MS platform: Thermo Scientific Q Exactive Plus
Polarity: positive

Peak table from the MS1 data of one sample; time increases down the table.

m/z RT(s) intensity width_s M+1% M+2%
674.504 823 3.7e7 3 36 9
630.477 825 7.6e7 3 34 7
586.451 826 1.7e8 3 33 7
591.407 826 9.0e6 3 33 -
569.425 826 7.8e6 3 29 -
279.159 826 4.1e6 4 20 -
542.425 828 2.7e8 3 30 6
547.380 828 2.0e7 3 29 5
525.399 828 1.1e7 3 33 -
786.201 828 6.4e6 2 40 -
214.216 828 4.1e6 3 14 -
433.342 829 6.9e6 3 32 -
434.321 829 6.4e6 3 46 -
498.399 829 4.2e8 3 28 5
503.354 829 2.3e7 3 29 4
481.373 829 2.0e7 3 27 -
110.020 830 6.6e6 5 - -
380.300 830 5.5e6 4 16 -
628.461 830 4.5e6 3 28 -
454.373 831 5.2e8 3 26 4
459.328 831 4.1e7 4 25 4
437.346 831 3.2e7 3 25 4
482.404 831 4.2e6 4 26 -
760.540 831 4.1e6 7 46 -
468.352 831 3.8e6 5 21 -
584.436 832 7.6e6 3 37 -
762.555 832 6.6e6 4 39 11
424.326 832 4.4e6 5 20 -
410.347 832 4.0e8 3 24 4
415.302 832 6.3e7 3 24 4
393.320 832 4.6e7 3 23 3
718.530 832 1.7e7 3 40 9
674.503 833 3.0e7 4 38 9
540.409 833 1.7e7 3 28 -
459.346 833 8.3e6 3 26 -
366.321 834 1.1e8 3 21 2
349.294 834 3.2e7 3 20 -
371.276 834 1.5e7 3 22 -
630.477 835 4.9e7 3 36 8
496.383 836 2.6e7 3 27 -
322.295 836 1.8e7 3 18 43
591.406 836 1.4e7 3 35 -
305.268 836 1.1e7 3 15 -
635.433 836 6.3e6 4 32 -
283.263 836 2.5e8 3 19 2
586.451 836 1.0e8 3 33 7
265.252 836 3.8e7 3 19 -
359.294 836 1.9e7 4 24 4
349.273 836 6.0e6 3 22 -
247.242 836 4.0e6 3 - -
542.425 837 2.0e8 3 30 6
452.357 837 3.4e7 3 24 -
547.380 837 1.5e7 3 28 5
485.355 837 5.2e6 4 51 -
457.313 837 4.3e6 3 - -
525.398 837 4.0e6 3 - -
498.399 838 2.7e8 3 28 5
503.354 838 1.8e7 4 30 -
463.342 838 9.2e6 4 43 -
481.373 838 8.9e6 3 24 -
454.373 839 2.7e8 4 25 4
366.321 839 9.4e7 4 21 3
459.328 839 3.4e7 4 25 4
349.294 839 2.8e7 3 23 3
408.331 839 2.8e7 3 24 -
393.320 839 2.4e7 4 25 4
437.347 839 1.4e7 4 28 -
371.276 839 1.3e7 4 20 -
688.519 839 6.7e6 6 47 -
410.347 840 2.7e8 4 24 3
415.302 840 4.2e7 3 24 -
322.295 840 1.4e7 3 19 24
441.329 840 1.2e7 3 52 -
305.268 840 1.0e7 3 18 -
327.250 840 5.0e6 3 22 -
644.493 841 1.0e7 6 35 10
820.597 841 8.4e6 4 43 12
364.305 842 9.5e6 3 19 -
419.316 842 5.0e6 3 48 -
776.571 843 1.5e7 3 42 11
299.258 845 5.7e7 4 19 2
732.545 845 3.0e7 3 40 11
600.467 845 2.0e7 5 34 8
321.240 845 1.6e7 4 20 -
281.247 845 1.0e7 4 18 -
316.284 845 4.6e6 3 18 -
424.326 845 4.1e6 3 24 -
688.519 847 5.0e7 4 38 9
644.493 849 9.9e7 3 37 8
649.448 849 6.5e6 3 37 8
500.321 850 5.2e6 3 29 -
807.705 850 4.0e6 3 57 16
600.467 850 1.7e8 3 34 7
605.422 850 1.0e7 3 31 7
583.440 850 4.2e6 3 29 -
427.356 851 5.2e6 6 28 -
556.441 852 3.0e8 4 32 6
561.396 852 1.7e7 4 33 -
445.367 852 1.0e7 3 30 -
539.414 852 7.8e6 3 32 -
462.352 853 4.6e6 9 57 -
642.477 854 5.1e6 4 36 -
512.415 854 4.1e8 3 29 5
517.370 854 2.3e7 3 28 5
495.388 854 1.1e7 3 30 -
598.451 855 1.2e7 3 30 -
732.545 855 7.6e6 3 42 8
468.389 856 4.5e8 3 27 5
473.344 856 5.0e7 3 27 5
451.362 856 1.6e7 3 27 -
688.519 856 1.5e7 4 37 9
496.420 856 4.8e6 3 28 -
431.351 856 4.2e6 3 - -
554.425 857 2.0e7 3 31 -
424.363 858 2.5e8 4 24 4
429.318 858 4.2e7 4 24 4
644.493 858 2.0e7 4 37 9
407.336 858 1.9e7 4 24 4
452.394 858 4.4e6 4 26 -
380.337 859 5.7e7 3 20 3
600.467 859 4.0e7 4 33 7
510.399 859 2.6e7 3 29 -
363.310 859 1.4e7 3 21 2
385.292 859 9.6e6 4 24 -
556.441 860 6.4e7 3 31 6
561.397 860 5.1e6 3 29 -
492.363 860 4.3e6 4 52 -
512.415 861 8.3e7 4 29 5
466.373 861 2.5e7 3 28 -
517.370 861 8.3e6 4 28 -
470.350 861 5.8e6 4 48 -
471.329 861 3.9e6 3 27 -
468.389 862 1.2e8 3 26 4
473.344 862 1.6e7 3 28 5
336.310 862 6.6e6 3 20 -
319.284 862 5.1e6 3 20 -
451.362 862 4.2e6 3 20 -
746.561 862 3.9e6 6 40 -
422.347 863 2.0e7 4 25 -
448.337 863 9.2e6 3 51 -
702.535 864 5.2e6 5 40 10
790.588 867 5.7e6 3 42 12
746.561 869 9.8e6 3 41 11
398.232 869 5.0e6 3 27 -
702.535 870 1.9e7 4 39 10
658.509 873 3.1e7 4 38 9
614.483 874 6.0e7 3 34 7
491.373 874 6.5e6 9 54 -
619.438 874 3.9e6 3 35 7
570.457 877 7.7e7 4 33 7
575.412 877 4.6e6 4 34 7
526.430 878 1.1e8 3 31 6
531.385 878 1.1e7 3 29 6
568.441 880 4.7e6 3 34 -
482.404 880 1.2e8 4 28 5
487.359 880 1.6e7 4 28 5
658.509 880 6.0e6 4 35 10
614.483 881 7.5e6 4 35 8
524.415 881 6.4e6 3 31 -
438.378 882 6.2e7 3 24 4
443.334 882 1.4e7 4 26 5
480.389 884 7.2e6 3 27 -
394.352 885 7.8e6 4 24 3
436.363 886 4.5e6 3 25 -
520.394 895 5.6e6 8 56 -
672.525 895 6.0e6 3 38 9
628.499 898 8.7e6 4 35 8
336.289 898 6.5e6 3 22 2
584.472 900 1.2e7 4 33 7
540.446 902 1.8e7 4 31 6
496.420 904 1.6e7 5 30 5
452.394 907 5.6e6 5 26 4
427.357 916 6.8e6 3 31 5
485.359 916 4.9e6 3 31 5
226.951 1083 2.3e7 4 - -
118.086 1083 8.4e6 2 - -
144.982 1083 8.4e6 4 5 43
102.128 1083 5.6e6 3 - -
128.143 1083 5.4e6 5 8 -
142.159 1083 4.8e6 5 10 -
139.988 1085 1.3e7 5 5 40
182.985 1085 1.3e7 4 4 65
109.521 1085 6.4e6 5 - -
163.990 1085 5.0e6 5 6 40
98.013 1085 4.9e6 6 - -
141.958 1085 4.4e6 5 3 -
205.017 1085 4.3e6 5 5 74
110.020 1086 5.6e7 5 - -
111.020 1086 4.0e7 5 - -
98.512 1086 3.7e7 3 - -
112.018 1086 1.6e7 5 - -
154.990 1086 1.4e7 4 2 15
113.964 1086 1.3e7 4 2 18
99.512 1086 1.1e7 7 - -
89.507 1086 8.8e6 5 - -
110.522 1086 4.4e6 5 - -
100.510 1086 3.9e6 4 - -
98.512 1088 2.4e7 6 - -
98.512 1096 1.1e7 6 - -
98.512 1101 7.4e6 12 - -
114.091 1111 3.9e6 23 - -
98.512 1112 4.5e6 3 - -
